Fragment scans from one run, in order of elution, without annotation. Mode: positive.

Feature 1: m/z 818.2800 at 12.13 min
120.081 [13%]
165.070 [4%]
166.078 [4%]
181.102 [25%]
184.114 [3%]
191.086 [3%]
194.073 [3%]
209.096 [100%]
210.100 [17%]
212.006 [3%]
226.122 [13%]

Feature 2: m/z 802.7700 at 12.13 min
120.081 [15%]
157.099 [2%]
165.070 [6%]
166.077 [7%]
181.101 [31%]
182.104 [3%]
184.113 [4%]
194.073 [4%]
209.096 [100%]
210.100 [23%]
226.123 [17%]
227.127 [4%]
498.353 [3%]
645.247 [3%]
690.273 [6%]

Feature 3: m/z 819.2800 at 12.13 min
120.081 [18%]
165.070 [3%]
166.078 [7%]
181.101 [27%]
182.104 [3%]
184.112 [3%]
194.074 [2%]
209.096 [100%]
210.100 [13%]
226.123 [15%]
227.127 [3%]
287.202 [3%]
506.808 [3%]
637.229 [3%]
645.258 [4%]
685.583 [3%]
690.274 [4%]
754.233 [3%]

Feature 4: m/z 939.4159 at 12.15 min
183.160 [45%]
224.793 [61%]
320.126 [82%]
436.324 [67%]
853.311 [80%]
922.435 [100%]
924.460 [91%]

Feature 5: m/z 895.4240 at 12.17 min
64.995 [5%]
92.113 [15%]
175.119 [30%]
201.098 [100%]
217.878 [7%]
319.182 [7%]
327.177 [9%]
386.922 [8%]
613.027 [8%]

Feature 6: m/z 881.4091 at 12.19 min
89.951 [5%]
112.087 [5%]
175.119 [11%]
181.100 [10%]
187.858 [5%]
201.098 [100%]
209.096 [23%]
226.123 [6%]
235.983 [5%]
385.918 [7%]

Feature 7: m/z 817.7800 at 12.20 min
120.081 [14%]
165.070 [4%]
166.078 [11%]
181.102 [26%]
182.105 [2%]
184.113 [3%]
191.085 [2%]
194.073 [7%]
209.096 [100%]
210.100 [14%]
219.092 [3%]
226.123 [11%]
296.127 [3%]
690.274 [8%]

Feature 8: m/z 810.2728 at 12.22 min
120.081 [4%]
165.070 [3%]
166.078 [12%]
181.102 [27%]
182.105 [4%]
194.073 [3%]
202.083 [3%]
209.096 [100%]
210.100 [15%]
226.123 [11%]
292.712 [2%]
295.982 [2%]
296.129 [2%]
370.122 [2%]
683.411 [3%]
690.272 [5%]
782.584 [3%]

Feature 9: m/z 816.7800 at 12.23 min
120.081 [14%]
165.070 [4%]
166.078 [12%]
181.101 [32%]
182.105 [3%]
184.112 [3%]
194.073 [7%]
209.096 [100%]
210.100 [16%]
226.123 [11%]
380.150 [2%]
501.950 [2%]
530.641 [2%]
771.086 [2%]

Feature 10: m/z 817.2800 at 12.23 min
120.081 [13%]
165.070 [7%]
166.078 [13%]
167.083 [2%]
181.102 [31%]
182.105 [3%]
184.112 [2%]
191.086 [3%]
194.073 [4%]
209.096 [100%]
210.099 [15%]
226.123 [10%]
296.128 [3%]
690.276 [3%]

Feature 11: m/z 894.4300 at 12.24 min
84.882 [3%]
92.105 [12%]
173.924 [3%]
175.119 [14%]
201.099 [100%]
210.850 [3%]
372.430 [3%]
449.325 [4%]
748.007 [4%]

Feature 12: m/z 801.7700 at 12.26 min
120.081 [11%]
165.070 [2%]
166.077 [10%]
181.102 [33%]
182.104 [3%]
184.112 [2%]
194.073 [9%]
209.096 [100%]
210.100 [14%]
219.093 [2%]
226.123 [21%]
296.129 [2%]
572.735 [2%]
627.242 [3%]
645.257 [3%]
690.273 [7%]
754.365 [2%]

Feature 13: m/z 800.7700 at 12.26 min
120.081 [17%]
165.070 [8%]
166.078 [14%]
181.101 [39%]
182.105 [2%]
184.113 [2%]
191.087 [3%]
194.073 [8%]
209.096 [100%]
210.100 [13%]
214.005 [3%]
219.092 [3%]
226.122 [16%]
227.126 [2%]
347.832 [2%]
404.102 [2%]
476.746 [2%]
560.099 [3%]
575.457 [3%]
627.247 [5%]
690.274 [9%]
751.633 [3%]
759.024 [2%]

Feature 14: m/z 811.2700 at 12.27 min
120.081 [5%]
157.201 [3%]
163.915 [2%]
165.070 [5%]
166.078 [13%]
181.101 [21%]
182.104 [3%]
194.073 [5%]
209.096 [100%]
210.100 [21%]
214.007 [3%]
226.122 [8%]
368.011 [3%]
411.157 [3%]
434.290 [3%]
478.807 [3%]
690.273 [4%]
752.271 [4%]

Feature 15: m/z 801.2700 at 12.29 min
120.081 [10%]
165.071 [4%]
166.078 [10%]
181.102 [22%]
209.096 [100%]
210.100 [17%]
226.123 [9%]
304.235 [4%]
436.800 [4%]
528.755 [5%]
532.995 [5%]
616.095 [5%]
642.641 [5%]

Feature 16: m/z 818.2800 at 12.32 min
120.081 [13%]
165.070 [5%]
165.102 [3%]
166.078 [15%]
167.082 [2%]
172.885 [2%]
181.101 [33%]
182.105 [5%]
184.112 [3%]
191.086 [4%]
194.073 [5%]
209.096 [100%]
210.100 [18%]
226.123 [9%]
456.072 [3%]
531.948 [2%]

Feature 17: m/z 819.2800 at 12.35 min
120.081 [13%]
137.056 [4%]
151.915 [3%]
166.077 [10%]
181.101 [32%]
194.072 [6%]
209.096 [100%]
210.100 [13%]
226.123 [6%]
265.840 [5%]
378.371 [6%]
479.894 [6%]
693.373 [6%]
701.174 [7%]

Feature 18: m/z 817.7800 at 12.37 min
119.967 [3%]
120.081 [11%]
121.978 [3%]
143.952 [3%]
166.078 [9%]
181.102 [36%]
196.813 [4%]
209.096 [100%]
210.100 [9%]
220.280 [4%]
226.123 [6%]
316.117 [6%]
327.008 [4%]
565.846 [5%]
643.419 [5%]

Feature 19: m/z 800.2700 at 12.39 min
159.091 [6%]
166.078 [11%]
170.900 [6%]
181.101 [15%]
209.096 [100%]
210.100 [7%]
247.092 [8%]
248.972 [6%]
358.809 [7%]
371.878 [8%]
474.162 [8%]
518.884 [9%]

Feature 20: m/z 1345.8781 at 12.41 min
183.047 [6%]
224.029 [6%]
430.262 [5%]
559.600 [7%]
671.685 [6%]
874.286 [6%]
1325.028 [6%]
1345.877 [100%]

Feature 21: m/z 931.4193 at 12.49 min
159.092 [21%]
188.071 [55%]
191.118 [20%]
205.098 [43%]
219.113 [39%]
263.103 [21%]
267.150 [40%]
295.145 [25%]
302.113 [22%]
320.124 [100%]
321.126 [24%]
321.161 [22%]
341.182 [18%]
366.181 [39%]
410.171 [56%]
411.174 [14%]
467.194 [16%]
481.209 [17%]
507.220 [15%]
605.274 [20%]
673.300 [15%]
719.353 [22%]
729.358 [16%]
786.381 [66%]
787.385 [27%]
803.408 [9%]
855.398 [43%]
856.403 [24%]

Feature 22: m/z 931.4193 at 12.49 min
159.092 [14%]
188.071 [49%]
191.118 [19%]
205.098 [38%]
219.113 [37%]
263.103 [24%]
267.149 [49%]
268.153 [9%]
295.143 [28%]
302.115 [15%]
320.124 [100%]
321.126 [18%]
321.161 [18%]
366.182 [36%]
410.170 [58%]
467.194 [9%]
507.224 [18%]
576.244 [8%]
577.270 [17%]
605.271 [18%]
614.263 [8%]
673.301 [18%]
719.350 [9%]
786.381 [48%]
787.385 [30%]
788.372 [11%]
855.402 [46%]
856.404 [20%]

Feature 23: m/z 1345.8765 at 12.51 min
181.148 [2%]
313.758 [3%]
387.900 [3%]
677.416 [3%]
686.517 [3%]
877.661 [3%]
1345.877 [100%]

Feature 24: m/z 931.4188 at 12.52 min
159.092 [10%]
188.071 [55%]
191.118 [24%]
205.097 [52%]
219.113 [42%]
263.103 [11%]
267.149 [53%]
295.145 [42%]
302.114 [20%]
320.124 [100%]
321.127 [28%]
321.160 [22%]
366.183 [41%]
367.186 [10%]
398.204 [10%]
410.173 [52%]
411.178 [10%]
467.192 [32%]
481.208 [25%]
605.274 [11%]
606.273 [9%]
614.264 [20%]
786.384 [60%]
787.385 [37%]
788.381 [23%]
803.409 [9%]
855.400 [42%]
856.422 [9%]

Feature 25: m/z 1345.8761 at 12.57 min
331.301 [9%]
337.282 [8%]
677.438 [10%]
742.940 [9%]
1105.055 [10%]
1345.879 [100%]

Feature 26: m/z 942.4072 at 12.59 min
139.037 [6%]
139.050 [5%]
170.085 [6%]
188.070 [7%]
205.097 [8%]
267.150 [10%]
320.128 [10%]
342.006 [8%]
605.270 [12%]
707.281 [18%]
708.279 [11%]
826.400 [12%]
845.362 [11%]
854.343 [11%]
877.387 [12%]
910.446 [100%]
911.455 [56%]
912.450 [16%]
919.435 [11%]
924.458 [12%]
940.470 [42%]

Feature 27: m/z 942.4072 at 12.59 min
193.844 [3%]
206.833 [3%]
215.034 [3%]
224.051 [4%]
250.014 [3%]
267.149 [6%]
286.979 [4%]
302.113 [5%]
320.124 [7%]
321.160 [4%]
366.183 [6%]
422.275 [5%]
507.226 [4%]
569.803 [5%]
605.277 [6%]
636.244 [8%]
658.152 [7%]
690.307 [5%]
707.280 [7%]
786.380 [8%]
854.353 [14%]
855.377 [8%]
910.443 [69%]
911.448 [37%]
913.481 [6%]
924.459 [16%]
925.469 [6%]
940.480 [100%]

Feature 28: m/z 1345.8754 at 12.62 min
122.146 [3%]
124.854 [2%]
174.951 [3%]
391.164 [3%]
875.702 [3%]
1345.876 [100%]

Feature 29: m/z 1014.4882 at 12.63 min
157.133 [34%]
183.148 [52%]
185.166 [46%]
211.145 [100%]
233.165 [100%]
240.209 [39%]
246.259 [40%]
330.184 [45%]
479.077 [48%]
573.088 [52%]
756.810 [50%]
989.264 [57%]

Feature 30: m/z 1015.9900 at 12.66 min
183.149 [50%]
185.129 [54%]
187.793 [36%]
233.165 [100%]
385.391 [39%]
539.897 [53%]
607.425 [51%]
618.146 [52%]
852.368 [57%]

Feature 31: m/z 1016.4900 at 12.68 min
185.129 [68%]
233.164 [88%]
490.936 [62%]
496.785 [55%]
604.169 [65%]
1000.341 [100%]

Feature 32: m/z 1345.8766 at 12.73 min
98.898 [2%]
144.974 [2%]
278.928 [2%]
385.367 [2%]
691.439 [3%]
907.987 [3%]
921.814 [3%]
1036.354 [2%]
1162.489 [3%]
1345.876 [100%]

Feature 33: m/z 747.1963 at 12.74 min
105.034 [100%]
177.995 [5%]
186.066 [23%]
214.061 [53%]
215.065 [8%]
232.073 [9%]
232.246 [5%]
384.110 [18%]
457.189 [6%]
536.720 [5%]
707.953 [7%]
714.187 [7%]

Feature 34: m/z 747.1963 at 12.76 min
92.105 [16%]
95.050 [4%]
105.034 [100%]
106.038 [5%]
150.896 [4%]
176.141 [5%]
186.067 [27%]
204.077 [4%]
214.061 [75%]
215.065 [6%]
232.072 [17%]
384.110 [23%]
451.792 [5%]
472.140 [8%]
473.147 [8%]
714.191 [10%]
715.203 [7%]

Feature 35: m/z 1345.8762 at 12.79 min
456.389 [8%]
691.441 [8%]
954.368 [7%]
958.939 [7%]
1061.622 [8%]
1345.878 [100%]

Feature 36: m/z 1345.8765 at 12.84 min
282.227 [2%]
355.685 [3%]
691.436 [3%]
726.027 [3%]
804.020 [3%]
1345.878 [100%]

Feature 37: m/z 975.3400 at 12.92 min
75.015 [13%]
92.113 [32%]
136.959 [14%]
155.878 [12%]
184.073 [14%]
630.195 [15%]
684.307 [16%]
764.929 [13%]
794.103 [20%]
975.339 [100%]

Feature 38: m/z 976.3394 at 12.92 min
70.912 [5%]
200.119 [8%]
385.996 [7%]
392.216 [8%]
424.405 [7%]
466.416 [7%]
518.709 [7%]
976.339 [100%]

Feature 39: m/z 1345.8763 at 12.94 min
309.325 [2%]
528.996 [2%]
677.405 [3%]
691.443 [4%]
1345.874 [100%]

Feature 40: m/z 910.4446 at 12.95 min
71.101 [5%]
199.023 [5%]
566.478 [8%]
746.873 [7%]
803.534 [7%]
875.068 [6%]
910.441 [100%]

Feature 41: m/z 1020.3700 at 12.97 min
92.113 [12%]
329.863 [5%]
530.041 [7%]
620.628 [5%]
820.821 [5%]
904.259 [5%]
988.348 [31%]
990.348 [29%]
1002.370 [10%]
1004.346 [7%]
1018.362 [28%]
1020.374 [100%]

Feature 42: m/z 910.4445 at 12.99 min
133.912 [4%]
218.067 [5%]
553.895 [6%]
910.443 [100%]

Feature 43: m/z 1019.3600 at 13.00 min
148.989 [12%]
555.221 [16%]
621.610 [14%]
698.786 [14%]
721.816 [15%]
750.162 [17%]
765.767 [16%]
774.399 [17%]
988.360 [100%]

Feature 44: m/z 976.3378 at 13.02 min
87.966 [6%]
92.105 [31%]
119.933 [6%]
221.128 [7%]
245.178 [5%]
417.219 [7%]
943.988 [7%]
976.339 [100%]

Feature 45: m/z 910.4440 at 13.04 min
327.312 [1%]
351.132 [2%]
445.996 [2%]
457.222 [1%]
517.200 [2%]
694.292 [2%]
882.447 [3%]
910.444 [100%]

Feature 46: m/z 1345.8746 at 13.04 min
135.983 [2%]
369.221 [2%]
677.428 [3%]
692.458 [3%]
1061.642 [3%]
1062.654 [3%]
1345.876 [100%]

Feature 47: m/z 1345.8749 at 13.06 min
483.024 [7%]
576.803 [7%]
677.426 [11%]
815.076 [7%]
981.748 [9%]
1345.869 [100%]

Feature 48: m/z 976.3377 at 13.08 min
286.141 [3%]
912.098 [4%]
974.336 [32%]
976.335 [100%]

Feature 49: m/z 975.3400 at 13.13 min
92.113 [32%]
138.062 [14%]
184.073 [23%]
295.126 [16%]
567.458 [15%]
641.065 [19%]
643.874 [20%]
803.942 [20%]
975.341 [100%]

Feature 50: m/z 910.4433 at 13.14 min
92.105 [21%]
127.138 [5%]
395.304 [5%]
540.178 [5%]
910.444 [100%]

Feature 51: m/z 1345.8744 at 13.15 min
94.114 [1%]
168.062 [1%]
382.415 [2%]
495.335 [2%]
677.427 [6%]
691.451 [2%]
1065.251 [2%]
1345.875 [100%]

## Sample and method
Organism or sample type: Theonella swinhoei
Mass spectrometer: Q Exactive
Preparation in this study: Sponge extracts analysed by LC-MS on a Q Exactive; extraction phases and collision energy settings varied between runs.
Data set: Theonella swinhoei (white chemotype)
